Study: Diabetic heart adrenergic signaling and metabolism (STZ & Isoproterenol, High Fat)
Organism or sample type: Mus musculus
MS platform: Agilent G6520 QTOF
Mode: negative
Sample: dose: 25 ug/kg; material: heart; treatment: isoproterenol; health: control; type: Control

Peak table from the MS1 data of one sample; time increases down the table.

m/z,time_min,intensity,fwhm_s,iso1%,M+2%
824.514,2.62,1.6e3,5,-,-
265.028,2.62,1.3e3,18,-,-
819.583,2.62,1.1e3,27,-,-
802.537,2.62,1.0e3,12,-,-
411.095,2.62,9.7e2,7,-,-
538.278,2.62,8.9e2,9,-,-
778.531,2.62,8.7e2,27,67,-
505.176,2.62,8.4e2,5,-,-
636.188,2.62,8.3e2,24,-,-
937.971,2.62,8.1e2,19,-,-
519.087,2.63,8.0e2,21,47,69
172.947,2.65,2.3e3,58,-,-
326.092,2.65,1.2e3,9,-,-
116.954,2.65,1.2e3,25,-,-
248.959,2.65,1.0e3,16,-,-
258.908,2.65,9.6e2,32,-,-
146.018,2.67,9.3e2,82,-,-
825.496,2.67,9.0e2,18,-,-
832.481,2.67,8.3e2,15,75,-
850.475,2.68,1.2e3,16,-,-
289.046,2.68,1.2e3,61,-,-
289.121,2.68,1.0e3,9,-,-
898.583,2.68,7.9e2,11,-,-
834.495,2.68,7.9e2,15,-,-
442.118,2.70,1.5e3,19,-,-
304.046,2.70,9.4e2,28,-,-
154.936,2.72,1.8e3,64,-,-
824.502,2.72,1.6e3,8,-,-
168.054,2.72,1.3e3,13,-,-
301.005,2.72,1.2e3,15,-,-
411.090,2.73,9.8e2,14,-,-
844.550,2.73,9.7e2,10,-,-
380.957,2.73,8.0e2,17,-,-
136.926,2.73,7.9e2,12,-,-
810.472,2.73,7.9e2,14,63,-
112.043,2.75,2.7e3,25,-,-
110.017,2.77,1.9e3,24,-,-
820.545,2.77,1.2e3,11,-,-
826.466,2.77,1.2e3,17,-,-
283.095,2.77,1.1e3,8,-,-
